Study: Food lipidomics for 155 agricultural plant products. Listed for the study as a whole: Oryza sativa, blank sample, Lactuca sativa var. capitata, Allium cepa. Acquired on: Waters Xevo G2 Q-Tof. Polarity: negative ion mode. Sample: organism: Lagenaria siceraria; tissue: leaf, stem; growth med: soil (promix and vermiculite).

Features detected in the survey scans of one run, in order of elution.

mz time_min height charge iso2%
1495.048 3.99 8.6e2 - -
826.563 4.02 2.1e4 1 17
1524.057 4.02 4.2e3 1 -
1496.046 4.02 4.0e3 - -
740.520 4.02 3.4e3 - -
838.534 4.02 3.2e3 1 -
1470.033 4.02 1.8e3 - -
1434.013 4.02 1.5e3 - -
1463.018 4.02 1.2e3 - -
178.840 4.02 8.7e2 - -
747.519 4.06 4.9e4 1 12
738.510 4.06 1.9e4 - -
685.483 4.06 1.4e4 1 11
861.551 4.06 5.6e3 - -
961.611 4.09 1.4e4 1 -
659.466 4.09 1.7e3 1 -
847.562 4.13 3.2e3 1 -
735.523 4.14 2.5e3 1 -
871.570 4.14 1.1e3 - -
819.558 4.14 8.4e2 - -
773.536 4.15 2.1e3 - -
815.549 4.15 1.4e3 - -
764.522 4.15 1.1e3 - -
176.843 4.15 1.0e3 - -
787.516 4.16 2.4e3 - -
835.562 4.16 1.5e3 1 -
802.562 4.18 5.1e4 1 14
797.544 4.18 2.2e4 1 15
1467.046 4.18 2.1e3 - -
711.500 4.18 2.0e3 - -
743.540 4.18 1.7e3 1 -
1560.126 4.18 1.7e3 1 -
793.543 4.18 1.0e3 - -
1472.081 4.20 2.6e3 1 50
661.486 4.20 1.9e3 1 -
1464.044 4.20 1.3e3 - -
816.566 4.20 9.7e2 1 -
714.510 4.23 7.1e4 1 11
747.521 4.23 2.5e4 1 -
823.559 4.23 1.2e4 1 -
987.630 4.23 7.2e3 1 19
1430.023 4.23 2.5e3 1 -
1472.069 4.23 2.1e3 1 61
1493.068 4.23 1.7e3 1 -
841.560 4.23 1.2e3 - -
1526.081 4.23 1.1e3 - -
687.498 4.28 1.7e3 1 -
813.534 4.28 1.3e3 - -
749.537 4.32 4.2e4 1 11
1498.097 4.32 1.5e3 - -
963.631 4.32 1.4e3 1 -
1508.102 4.32 1.2e3 - -
560.486 4.32 1.0e3 1 -
1501.094 4.34 3.6e3 1 -
849.579 4.34 1.9e3 1 -
746.576 4.36 3.2e3 - -
775.552 4.37 1.2e3 - -
828.581 4.39 1.5e4 1 15
740.531 4.39 9.7e3 1 17
766.549 4.39 1.6e3 - -
799.565 4.42 1.2e4 1 16
816.563 4.42 3.4e3 1 -
713.518 4.42 2.3e3 - -
728.532 4.42 1.4e3 - -
854.594 4.42 1.4e3 - -
790.543 4.42 9.4e2 - -
989.647 4.45 3.9e3 1 -
804.581 4.45 3.0e3 1 -
411.388 4.45 1.4e3 - -
716.531 4.46 1.3e3 - -
1068.507 4.46 1.3e3 - -
993.537 4.46 8.2e2 - -
1066.498 4.48 4.7e3 - -
989.550 4.48 1.8e3 - -
931.493 4.48 1.3e3 - -
1001.542 4.48 1.0e3 - -
951.519 4.49 3.7e5 1 43
965.535 4.49 9.1e3 1 52
941.494 4.49 2.1e3 1 70
195.813 4.49 9.8e2 - -
197.809 4.51 1.2e3 - -
1095.396 4.51 1.0e3 - -
968.515 4.53 6.7e3 1 40
1065.496 4.53 5.7e3 - -
1067.503 4.53 3.1e3 - -
990.549 4.53 2.6e3 - -
1013.547 4.53 1.0e3 1 -
1003.482 4.53 7.6e2 - -
991.539 4.56 2.1e3 1 -
1019.516 4.56 8.6e2 - -
515.432 4.57 8.8e2 - -
825.579 4.58 4.7e3 1 17
842.572 4.58 1.4e3 - -
946.685 4.58 1.2e3 1 -
760.589 4.58 1.1e3 - -
1012.552 4.58 8.7e2 - -
922.646 4.58 8.4e2 1 -
816.564 4.58 7.6e2 - -
1011.537 4.59 9.6e2 - -
775.564 4.59 9.2e2 1 -
803.566 4.59 8.2e2 - -
689.512 4.61 1.1e3 - -
742.544 4.63 1.2e4 1 15
1015.664 4.63 1.8e3 1 27
852.594 4.65 7.9e2 - -
830.597 4.66 1.5e4 1 16
820.565 4.68 9.7e2 1 -
847.588 4.68 1.3e3 - -
777.571 4.68 1.0e3 - -
768.554 4.68 8.5e2 1 -
581.527 4.69 3.0e3 1 -
801.575 4.69 1.1e3 - -
598.523 4.69 9.3e2 - -
367.361 4.70 2.4e3 - -
874.543 4.74 1.7e3 - -
990.539 4.74 1.7e3 - -
967.530 4.74 8.5e2 - -
951.519 4.76 5.0e4 1 46
774.607 4.76 3.1e4 1 13
1550.225 4.76 3.6e3 1 -
968.515 4.76 1.9e3 1 50
1065.500 4.76 1.3e3 - -
965.533 4.76 1.1e3 - -
178.842 4.80 1.6e3 - -
768.559 4.83 2.7e3 1 -
974.630 4.83 2.1e3 1 -
1590.247 4.83 1.3e3 - -
912.614 4.83 1.2e3 1 -
913.613 4.83 9.0e2 - -
860.652 4.85 1.2e4 1 16
850.624 4.85 5.9e3 1 47
877.644 4.85 5.8e3 1 16
814.648 4.85 5.6e3 1 17
827.593 4.85 3.8e3 1 -
508.481 4.85 9.5e2 - -
899.666 4.85 7.7e2 - -
928.632 4.85 8.0e2 - -
844.582 4.85 7.6e2 1 -
856.611 4.89 2.3e3 1 -
777.623 4.90 2.9e3 - -
178.844 4.90 1.6e3 - -
841.586 4.90 1.0e3 1 -
776.622 4.90 6.6e3 1 17
857.608 4.92 7.7e2 - -
758.604 4.92 1.3e3 - -
450.353 4.94 1.5e3 1 -
197.810 4.94 7.7e2 - -
774.603 4.95 8.6e2 - -
935.526 4.96 6.3e3 1 43
952.514 4.96 1.4e3 - -
844.656 4.97 9.7e2 - -
158.976 4.98 1.4e3 - -
788.622 4.98 5.1e3 1 14
997.522 4.99 2.2e3 - -
832.611 4.99 1.4e3 1 -
974.711 4.99 8.2e2 1 -
669.456 5.01 9.0e2 - -
531.446 5.02 2.6e3 1 -
853.603 5.02 7.8e2 - -
999.531 5.02 1.1e3 - -
840.582 5.02 2.2e3 - -
767.565 5.02 1.2e3 - -
802.563 5.02 8.4e2 - -
532.450 5.03 8.1e2 - -
997.525 5.03 2.0e3 1 -
876.676 5.04 9.0e2 - -
988.646 5.05 1.2e3 1 -
874.668 5.06 4.5e3 1 -
891.656 5.06 2.8e3 1 14
864.640 5.07 3.2e3 1 47
774.596 5.07 8.7e2 - -
1043.691 5.07 8.3e2 1 -
828.657 5.08 1.5e3 1 22
953.530 5.08 3.6e3 - -
770.574 5.09 6.1e3 1 -
195.813 5.09 8.2e2 - -
503.412 5.10 2.5e3 1 9
109.041 5.10 9.1e2 - -
954.535 5.11 3.1e3 1 23
100.934 5.12 1.5e3 - -
843.593 5.12 9.2e2 1 -
981.528 5.12 7.6e2 - -
970.529 5.12 4.4e3 - -
771.570 5.12 1.9e3 - -
858.616 5.13 9.9e2 1 -
999.526 5.13 8.2e2 - -
972.532 5.14 1.2e3 - -
986.516 5.14 9.3e2 1 51
195.811 5.14 8.5e2 - -
533.459 5.14 1.2e3 1 -
858.628 5.15 1.0e3 - -
969.526 5.15 5.8e3 - -
197.809 5.15 1.1e3 - -
626.547 5.15 8.2e2 1 -
971.529 5.16 3.2e3 - -
842.596 5.16 2.0e3 - -
609.559 5.17 3.5e3 1 -
802.635 5.18 9.4e3 1 14
883.540 5.18 7.6e2 1 -
715.585 5.19 9.7e2 - -
